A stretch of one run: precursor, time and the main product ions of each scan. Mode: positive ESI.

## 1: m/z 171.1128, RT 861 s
productMz <- c(55.0547, 57.0578, 72.0444, 72.0810, 83.0851, 84.0810, 89.0708, 108.0805, 111.0920, 125.1076, 130.1600, 171.1131)
rel_int <- c(12, 6, 33, 7, 4, 5, 11, 7, 11, 100, 4, 92)

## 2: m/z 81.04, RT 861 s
productMz <- c(53.9977, 54.0343, 62.0731)
rel_int <- c(28, 100, 5)

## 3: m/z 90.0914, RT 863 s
productMz <- c(55.0543, 70.0651, 72.0805, 90.0913)
rel_int <- c(2, 14, 100, 48)

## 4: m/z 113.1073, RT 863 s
productMz <- c(53.0389, 56.0498, 58.0655, 70.0650, 72.0810, 79.0538, 81.0572, 95.0601, 96.0808, 113.1068)
rel_int <- c(5, 3, 9, 100, 3, 3, 5, 2, 54, 28)

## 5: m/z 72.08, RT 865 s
productMz <- c(53.0389, 55.0547, 56.0498, 57.0574, 72.0810)
rel_int <- c(1, 25, 1, 13, 100)

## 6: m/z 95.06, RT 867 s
productMz <- c(53.9978, 54.0344, 71.0208, 95.0601)
rel_int <- c(100, 42, 5, 28)

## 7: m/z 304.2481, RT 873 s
productMz <- c(53.0024, 55.0548, 69.0700, 83.0858, 111.1164, 164.9201, 199.1686)
rel_int <- c(6, 12, 74, 3, 100, 3, 12)

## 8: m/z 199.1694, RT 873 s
productMz <- c(53.0026, 55.0544, 57.0700, 69.0700, 71.0492, 83.0851, 84.0554, 111.1164)
rel_int <- c(7, 16, 2, 100, 2, 3, 2, 77)

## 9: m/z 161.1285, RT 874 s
productMz <- c(58.0655, 69.0335, 70.0650, 87.0441, 98.0600, 126.0914, 143.1185, 144.1026, 161.1297)
rel_int <- c(24, 7, 17, 14, 44, 100, 6, 22, 5)

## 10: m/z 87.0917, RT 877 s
productMz <- c(53.0390, 58.0656, 70.0650, 87.0919)
rel_int <- c(12, 8, 100, 15)

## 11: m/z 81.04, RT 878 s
productMz <- c(53.9977, 54.0343, 64.9006, 76.9385)
rel_int <- c(12, 100, 5, 6)

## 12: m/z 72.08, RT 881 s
productMz <- c(55.0547, 56.0497, 57.0574, 70.0649, 72.0810)
rel_int <- c(24, 2, 13, 1, 100)

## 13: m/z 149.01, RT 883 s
productMz <- c(59.0493, 62.9293, 73.0644, 92.0974, 105.0334, 108.9004, 121.9654, 125.9975)
rel_int <- c(10, 43, 22, 4, 4, 4, 6, 100)

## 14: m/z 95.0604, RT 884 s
productMz <- c(53.9977, 54.0342, 68.0496, 95.0599)
rel_int <- c(100, 35, 7, 85)

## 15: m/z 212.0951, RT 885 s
productMz <- c(53.0023, 58.0653, 59.0494, 70.0649, 72.0807, 88.0755, 90.0915, 123.0110, 141.0211, 168.0683, 212.0959)
rel_int <- c(2, 16, 3, 1, 11, 4, 8, 12, 2, 5, 100)

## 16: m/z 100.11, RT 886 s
productMz <- c(55.0547, 58.0290, 72.0812, 83.0851, 100.1124)
rel_int <- c(38, 3, 31, 13, 100)

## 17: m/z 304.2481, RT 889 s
productMz <- c(53.0027, 55.0548, 69.0700, 83.0853, 111.1164, 199.1688, 244.0273)
rel_int <- c(6, 12, 86, 4, 100, 12, 2)

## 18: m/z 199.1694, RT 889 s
productMz <- c(53.0025, 55.0544, 69.0700, 71.0492, 83.0858, 111.1164)
rel_int <- c(11, 12, 100, 2, 2, 65)

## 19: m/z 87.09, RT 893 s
productMz <- c(53.0390, 58.0656, 70.0650, 87.0918)
rel_int <- c(13, 6, 100, 14)

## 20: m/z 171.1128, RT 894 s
productMz <- c(55.0547, 57.0578, 68.0497, 70.0655, 72.0445, 72.0810, 83.0858, 84.0810, 89.0707, 96.0684, 100.1125, 108.0805, 111.0916, 113.1081, 125.1077, 126.0917, 130.1586, 154.0868, 171.1132)
rel_int <- c(12, 12, 3, 3, 25, 4, 4, 4, 12, 3, 3, 10, 16, 3, 100, 3, 2, 4, 79)

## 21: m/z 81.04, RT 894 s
productMz <- c(53.9977, 54.0343, 60.0174)
rel_int <- c(15, 100, 5)

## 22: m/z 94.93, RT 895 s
productMz <- c(53.9978, 54.0343, 54.0734, 68.0497, 94.9301)
rel_int <- c(100, 50, 3, 21, 6)

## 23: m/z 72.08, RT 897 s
productMz <- c(53.0389, 55.0547, 56.0498, 57.0578, 72.0810)
rel_int <- c(1, 25, 2, 13, 100)

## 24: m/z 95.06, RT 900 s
productMz <- c(53.9978, 54.0344, 68.0497, 95.0601)
rel_int <- c(100, 55, 11, 74)

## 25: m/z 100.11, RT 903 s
productMz <- c(55.0544, 58.0290, 72.0806, 83.0851, 100.1117)
rel_int <- c(43, 5, 44, 15, 100)

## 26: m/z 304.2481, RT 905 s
productMz <- c(53.0028, 55.0548, 69.0701, 83.0851, 111.1165, 199.1683)
rel_int <- c(5, 10, 74, 3, 100, 13)

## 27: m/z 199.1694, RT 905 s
productMz <- c(53.0027, 55.0548, 69.0700, 83.0851, 111.1165)
rel_int <- c(8, 17, 100, 3, 60)

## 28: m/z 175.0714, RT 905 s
productMz <- c(53.0027, 57.0337, 58.0290, 60.0810, 61.0400, 69.0335, 70.0651, 72.0439, 74.0734, 84.0444, 89.0341, 96.0443, 97.0286, 114.0553, 116.0699, 163.8844, 175.0704)
rel_int <- c(2, 3, 4, 4, 18, 15, 34, 2, 2, 2, 11, 4, 18, 9, 10, 2, 100)

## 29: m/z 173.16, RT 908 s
productMz <- c(60.0558, 72.0811, 86.0962, 156.1390)
rel_int <- c(7, 7, 100, 40)

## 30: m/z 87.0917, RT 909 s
productMz <- c(53.0391, 58.0652, 70.0651, 87.0920)
rel_int <- c(13, 7, 100, 15)

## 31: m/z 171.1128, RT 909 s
productMz <- c(55.0547, 57.0574, 63.0431, 72.0444, 72.0810, 83.0851, 84.0810, 89.0707, 100.1125, 108.0805, 111.0917, 113.1081, 125.1077, 126.0917, 154.0867, 171.1133)
rel_int <- c(6, 6, 2, 20, 6, 4, 11, 15, 3, 13, 22, 5, 100, 3, 3, 99)

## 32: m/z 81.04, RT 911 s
productMz <- c(52.9449, 53.9977, 54.0343)
rel_int <- c(5, 14, 100)

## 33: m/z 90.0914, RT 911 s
productMz <- c(55.0547, 56.0577, 57.0578, 70.0650, 72.0810, 73.0839, 90.0912)
rel_int <- c(7, 2, 2, 11, 100, 7, 51)

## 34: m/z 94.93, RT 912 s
productMz <- c(53.9978, 54.0343, 68.0496, 94.9292)
rel_int <- c(100, 47, 11, 62)

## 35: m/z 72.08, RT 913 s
productMz <- c(53.0389, 55.0547, 56.0498, 57.0574, 72.0810)
rel_int <- c(1, 23, 2, 13, 100)

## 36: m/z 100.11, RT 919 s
productMz <- c(55.0547, 72.0810, 83.0851, 100.1124)
rel_int <- c(33, 30, 6, 100)

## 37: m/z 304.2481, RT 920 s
productMz <- c(53.0027, 55.0544, 69.0700, 83.0859, 111.1164, 199.1682)
rel_int <- c(7, 12, 76, 4, 100, 11)

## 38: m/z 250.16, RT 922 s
productMz <- c(60.0809, 104.1074, 139.0952, 160.9668, 250.1640)
rel_int <- c(14, 100, 3, 18, 64)

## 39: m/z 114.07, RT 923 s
productMz <- c(70.0649, 86.0596, 86.0713, 104.0812, 114.0668)
rel_int <- c(2, 2, 12, 2, 100)

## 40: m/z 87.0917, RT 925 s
productMz <- c(53.0390, 58.0656, 70.0649, 87.0918)
rel_int <- c(10, 7, 100, 17)

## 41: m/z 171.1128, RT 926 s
productMz <- c(55.0547, 57.0578, 70.0649, 72.0445, 72.0810, 83.0851, 84.0810, 89.0707, 108.0805, 111.0919, 125.1075, 171.1133)
rel_int <- c(12, 11, 3, 28, 6, 10, 11, 15, 13, 23, 100, 90)

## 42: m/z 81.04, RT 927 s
productMz <- c(52.0762, 53.9977, 54.0343)
rel_int <- c(5, 27, 100)

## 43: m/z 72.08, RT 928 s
productMz <- c(53.0389, 55.0547, 56.0498, 57.0574, 72.0810)
rel_int <- c(1, 22, 2, 13, 100)

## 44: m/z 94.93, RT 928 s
productMz <- c(53.9978, 54.0343, 68.0496, 91.9359, 94.9292)
rel_int <- c(100, 47, 12, 5, 79)

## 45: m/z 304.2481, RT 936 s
productMz <- c(53.0027, 55.0547, 57.0700, 69.0700, 71.0492, 83.0851, 111.1164, 199.1684)
rel_int <- c(5, 10, 2, 73, 3, 2, 100, 13)

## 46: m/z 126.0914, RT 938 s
productMz <- c(68.0501, 70.0655, 98.0599, 109.0763, 126.0912)
rel_int <- c(8, 9, 65, 14, 100)

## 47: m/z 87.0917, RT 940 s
productMz <- c(53.0390, 58.0656, 70.0649, 87.0918)
rel_int <- c(11, 6, 100, 17)

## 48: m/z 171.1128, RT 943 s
productMz <- c(55.0547, 57.0578, 68.0497, 72.0444, 72.0810, 83.0858, 84.0810, 89.0707, 96.0684, 108.0805, 111.0920, 113.1069, 125.1076, 165.9879, 171.1131)
rel_int <- c(12, 12, 3, 28, 4, 3, 6, 14, 3, 12, 19, 5, 100, 3, 90)

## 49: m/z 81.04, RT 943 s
productMz <- c(53.9977, 54.0343, 72.1054)
rel_int <- c(15, 100, 5)

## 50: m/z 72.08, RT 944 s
productMz <- c(53.0389, 55.0547, 56.0498, 57.0574, 72.0810)
rel_int <- c(1, 25, 1, 13, 100)

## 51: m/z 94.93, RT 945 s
productMz <- c(53.9978, 54.0342, 55.9401, 68.0496, 94.9292)
rel_int <- c(100, 29, 4, 20, 53)

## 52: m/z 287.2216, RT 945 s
productMz <- c(53.0027, 55.0547, 69.0699, 83.0851, 111.1164, 129.9729, 197.8108, 202.8117)
rel_int <- c(6, 11, 100, 5, 85, 4, 5, 5)

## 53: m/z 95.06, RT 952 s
productMz <- c(53.9977, 54.0342, 57.0888, 68.0496, 95.0601)
rel_int <- c(98, 37, 5, 26, 100)

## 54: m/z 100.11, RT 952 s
productMz <- c(55.0547, 58.0290, 72.0812, 83.0858, 100.1123)
rel_int <- c(35, 3, 29, 7, 100)

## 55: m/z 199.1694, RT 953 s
productMz <- c(53.0026, 55.0544, 69.0700, 70.0649, 111.1164, 158.1530)
rel_int <- c(11, 12, 100, 3, 76, 2)

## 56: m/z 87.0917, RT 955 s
productMz <- c(53.0390, 58.0656, 70.0655, 87.0918)
rel_int <- c(13, 7, 100, 16)

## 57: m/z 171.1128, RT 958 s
productMz <- c(55.0546, 55.9107, 57.0573, 71.0599, 72.0445, 72.0810, 84.0809, 89.0707, 100.1124, 108.0804, 111.0917, 113.1069, 125.1077, 126.0916, 154.0867, 171.1131)
rel_int <- c(10, 2, 5, 2, 28, 6, 11, 12, 3, 11, 23, 4, 100, 3, 3, 83)

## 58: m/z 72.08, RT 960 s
productMz <- c(53.0389, 55.0547, 56.0497, 57.0574, 72.0810)
rel_int <- c(1, 23, 2, 11, 100)

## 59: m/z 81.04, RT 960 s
productMz <- c(51.0591, 53.9977, 54.0342, 64.9800)
rel_int <- c(6, 37, 100, 6)

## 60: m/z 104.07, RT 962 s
productMz <- c(58.0656, 62.0601, 74.9273, 86.0597, 104.0702)
rel_int <- c(100, 5, 4, 8, 20)

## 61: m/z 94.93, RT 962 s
productMz <- c(53.9977, 54.0343, 68.0497, 94.9301)
rel_int <- c(100, 50, 9, 10)

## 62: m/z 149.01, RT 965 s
productMz <- c(55.0364, 59.0493, 62.9293, 68.0704, 73.0644, 95.9497, 125.9976, 149.0126)
rel_int <- c(4, 7, 27, 6, 23, 6, 100, 8)

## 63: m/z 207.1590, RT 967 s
productMz <- c(51.9577, 55.0543, 57.0700, 73.0644, 89.0596, 101.0964, 108.0645, 133.0859, 151.0959, 165.1131, 166.0975)
rel_int <- c(5, 12, 33, 7, 100, 11, 5, 11, 7, 9, 6)

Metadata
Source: Homo sapiens
Acquired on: Q Exactive
Method: pHILIC, Q Exactive, positive mode MS/MS
Extract: chloroform/methanol/water (1:3:1)
Clinical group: resistant hypertension patients
Smoking: ExSmoker
Material: urine
Dataset: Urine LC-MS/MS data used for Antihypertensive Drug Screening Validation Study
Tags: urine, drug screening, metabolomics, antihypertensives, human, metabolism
